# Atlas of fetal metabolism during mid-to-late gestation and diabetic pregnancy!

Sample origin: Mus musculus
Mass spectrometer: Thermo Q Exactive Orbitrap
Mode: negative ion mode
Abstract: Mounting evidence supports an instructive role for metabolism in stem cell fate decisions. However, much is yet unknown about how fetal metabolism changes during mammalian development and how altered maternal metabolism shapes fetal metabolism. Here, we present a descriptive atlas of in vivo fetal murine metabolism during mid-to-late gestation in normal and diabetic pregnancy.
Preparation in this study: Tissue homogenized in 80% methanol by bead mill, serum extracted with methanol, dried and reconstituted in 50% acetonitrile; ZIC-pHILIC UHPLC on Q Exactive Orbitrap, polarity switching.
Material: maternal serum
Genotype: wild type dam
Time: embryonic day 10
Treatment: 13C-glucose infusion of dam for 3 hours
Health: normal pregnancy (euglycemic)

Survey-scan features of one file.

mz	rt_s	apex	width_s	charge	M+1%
642.6912	1065	2.6e4	18	-	-
117.9530	1065	2.0e4	43	-	-
444.7773	1065	1.9e4	22	-	-
370.8029	1065	1.8e4	22	-	-
161.9431	1065	1.7e4	43	-	-
664.6724	1065	1.5e4	18	-	-
376.8090	1065	1.4e4	43	-	-
464.7613	1069	9.3e4	36	-	-
404.8239	1069	6.2e4	43	-	-
504.7798	1069	3.0e4	29	-	-
466.7585	1069	2.7e4	32	-	-
380.8206	1069	2.4e4	36	-	-
586.6984	1069	2.3e4	22	-	-
520.7272	1069	1.7e4	22	-	-
566.7157	1069	1.4e4	15	-	-
492.7410	1069	1.2e4	22	-	-
270.8475	1069	1.2e4	51	-	-
454.7859	1069	1.1e4	43	-	-
342.8238	1072	2.3e5	43	-	-
298.8753	1072	4.1e4	50	-	-
324.8547	1072	2.2e4	43	-	-
504.7543	1072	1.7e4	36	-	-
360.8348	1072	1.5e4	65	-	-
488.8057	1072	1.2e4	47	-	-
456.7742	1072	1.2e4	40	-	-
365.9650	1072	1.1e4	65	-	-
382.8163	1076	9.9e4	43	-	-
448.7877	1076	6.0e4	51	-	-
182.9958	1076	2.5e4	97	-	-
384.8140	1076	2.2e4	40	-	-
266.8917	1076	1.9e4	51	-	-
496.7549	1076	1.7e4	54	-	-
570.7241	1076	1.5e4	47	-	-
420.8128	1076	1.4e4	25	-	-
269.8790	1076	1.4e4	47	-	-
312.8289	1076	1.1e4	33	-	-
260.8786	1080	3.1e5	65	-	-
304.8682	1080	1.0e5	62	-	-
216.9297	1080	6.4e4	105	-	-
262.8767	1080	4.3e4	65	-	-
426.8055	1080	2.9e4	51	-	-
548.7431	1080	2.8e4	36	-	-
364.8467	1080	2.5e4	51	-	-
388.8501	1080	2.1e4	72	-	-
576.7260	1080	1.2e4	33	-	-
460.7941	1080	1.2e4	58	-	-
326.8500	1083	1.7e5	69	-	-
432.8142	1083	3.6e4	76	-	-
256.8626	1083	3.0e4	61	-	-
182.9790	1083	2.6e4	33	-	-
328.8475	1083	2.4e4	65	-	-
458.8013	1083	2.0e4	101	-	-
476.7669	1083	1.6e4	40	-	-
374.8190	1083	1.6e4	76	-	-
306.8661	1083	1.6e4	47	-	-
378.8002	1083	1.2e4	44	-	-
368.8400	1083	1.2e4	62	-	-
348.8386	1083	1.1e4	61	-	-
344.8607	1083	1.1e4	54	-	-
232.8914	1083	1.1e4	65	-	-
580.7390	1083	1.0e4	51	-	-
332.8644	1087	1.8e4	83	-	-
486.7830	1087	1.6e4	76	-	-
508.7619	1087	1.6e4	65	-	-
178.9325	1087	1.6e4	116	-	-
192.9143	1087	1.4e4	112	-	-
343.9574	1087	1.4e4	83	-	-
205.9154	1087	1.4e4	123	-	-
398.8345	1087	1.2e4	90	-	-
474.7755	1090	1.3e4	76	-	-
404.8389	1090	1.2e4	54	-	-
530.7433	1090	1.2e4	36	-	-
482.7750	1090	1.1e4	40	-	-
210.9247	1094	7.4e4	126	-	-
366.8423	1094	7.0e4	72	-	-
282.9018	1094	3.6e4	94	-	-
308.8811	1094	1.5e4	80	-	-
362.8263	1094	1.2e4	65	-	-
204.9118	1098	5.6e5	126	-	-
182.8974	1098	9.5e4	54	-	-
250.9176	1098	3.1e4	130	-	-
184.9888	1098	2.5e4	29	-	-
296.8548	1098	1.7e4	76	-	-
554.7497	1098	1.3e4	69	-	-
408.8060	1101	2.1e4	83	-	-
94.9816	1101	1.8e4	29	-	-
480.7817	1101	1.6e4	58	-	-
464.8072	1101	1.3e4	134	-	-
187.9328	1101	1.3e4	105	-	-
386.8245	1105	2.1e4	83	-	-
266.9125	1105	1.0e4	79	-	-
310.8762	1108	1.1e5	130	-	-
288.8945	1108	4.5e4	130	-	-
350.8684	1108	4.1e4	126	-	-
244.9046	1112	2.3e5	134	-	-
270.8920	1112	8.4e4	180	-	-
174.9164	1112	3.3e4	155	-	-
94.9887	1112	2.2e4	155	-	-
246.9027	1112	1.7e4	123	-	-
410.8319	1112	1.7e4	72	-	-
409.9289	1112	1.4e4	83	-	-
236.9088	1112	1.0e4	83	-	-
492.7882	1116	2.3e4	86	-	-
78.9574	1116	2.2e4	318	-	-
470.8067	1116	1.9e4	58	-	-
325.1829	1116	1.5e4	236	-	-
498.7959	1116	1.2e4	165	-	-
183.0290	1119	9.0e4	18	-	-
182.9545	1119	6.7e4	65	-	-
292.8739	1119	2.3e4	152	-	-
358.8454	1119	2.3e4	137	-	-
184.9511	1119	2.2e4	87	-	-
311.1674	1119	1.9e4	236	-	-
101.9792	1119	1.9e4	159	-	-
442.8278	1119	1.8e4	235	-	-
552.7547	1119	1.6e4	144	-	-
514.7695	1119	1.5e4	94	-	-
94.9758	1119	1.2e4	288	-	-
240.8886	1123	3.2e4	123	-	-
182.9789	1123	3.1e4	51	-	-
352.8399	1123	2.7e4	197	-	-
327.9836	1123	2.4e4	148	-	-
416.8404	1123	1.9e4	76	-	-
312.8737	1123	1.2e4	115	-	-
349.9913	1126	1.1e4	155	-	-
392.8327	1130	4.1e4	172	-	-
348.8694	1130	1.6e4	291	-	-
182.9871	1134	7.5e4	25	-	-
182.9448	1134	2.6e4	51	-	-
105.9342	1134	1.1e4	32	-	-
330.8582	1137	4.4e4	242	1	23
476.8147	1137	2.2e4	217	-	-
123.9448	1137	1.8e4	32	-	-
280.8812	1137	1.7e4	134	-	-
452.7973	1137	1.5e4	179	-	-
184.8947	1141	2.4e4	29	-	-
310.8842	1141	1.8e4	194	-	-
371.8499	1141	1.0e4	193	-	-
270.9043	1144	1.1e4	284	-	-
146.9643	1148	1.9e4	126	-	-
172.9274	1148	1.2e4	207	-	-
184.9889	1152	2.7e4	36	-	-
454.8334	1152	2.0e4	266	-	-
316.8906	1152	2.0e4	295	-	-
127.0384	1152	1.1e4	260	-	-
370.8505	1155	5.5e4	260	-	-
95.0160	1159	1.1e4	62	-	-
430.8166	1166	2.1e4	238	-	-
342.8711	1166	1.7e4	262	-	-
393.9550	1166	1.6e4	162	-	-
182.8963	1170	7.1e4	43	-	-
356.8740	1170	1.1e4	149	-	-
394.8311	1173	1.2e4	105	-	-
536.7803	1177	2.2e4	210	-	-
171.9586	1181	1.7e4	286	-	-
426.8533	1181	1.1e4	233	-	-
116.9269	1188	2.5e5	22	-	-
194.9044	1188	1.6e5	22	-	-
183.0267	1188	5.9e4	15	-	-
117.9270	1188	2.4e4	68	-	-
195.9044	1188	2.1e4	36	-	-
123.9448	1188	1.8e4	54	-	-
272.8821	1188	1.8e4	43	-	-
105.9342	1188	1.3e4	100	-	-
114.9325	1188	1.2e4	15	-	-
178.9018	1188	1.2e4	242	-	-
103.9973	1199	2.2e4	316	-	-
318.8562	1199	1.1e4	101	-	-
182.9865	1202	6.3e4	18	-	-
182.8985	1206	6.1e4	53	-	-
320.8892	1206	2.0e4	252	-	-
182.9370	1209	8.1e4	75	-	-
183.0295	1213	6.5e4	29	-	-
182.9794	1213	2.8e4	36	-	-
118.0074	1213	1.3e4	361	-	-
185.0262	1217	2.3e4	74	-	-
460.8405	1217	1.7e4	233	-	-
448.8688	1217	1.3e4	198	-	-
264.9072	1220	1.3e4	262	-	-
427.9632	1220	1.3e4	302	-	-
101.0592	1224	3.3e5	46	-	-
276.9002	1224	3.1e4	229	-	-
266.9280	1224	2.7e4	277	-	-
182.9545	1231	6.9e4	147	-	-
136.9605	1231	1.6e4	272	-	-
333.8945	1231	1.5e4	207	-	-
169.1217	1231	1.0e4	167	-	-
294.9225	1238	1.5e4	226	-	-
183.0265	1245	6.9e4	28	-	-
256.9011	1245	2.6e4	302	-	-
260.9225	1245	1.8e4	234	-	-
182.9806	1245	1.7e4	32	-	-
300.9155	1248	1.7e4	273	-	-
156.9472	1248	1.2e4	230	-	-
101.0592	1252	3.4e5	70	-	-
118.9499	1252	2.9e4	269	-	-
415.8428	1252	1.4e4	238	-	-
630.7758	1252	1.2e4	165	-	-
196.9273	1252	1.0e4	210	-	-
154.9581	1255	9.2e4	251	-	-
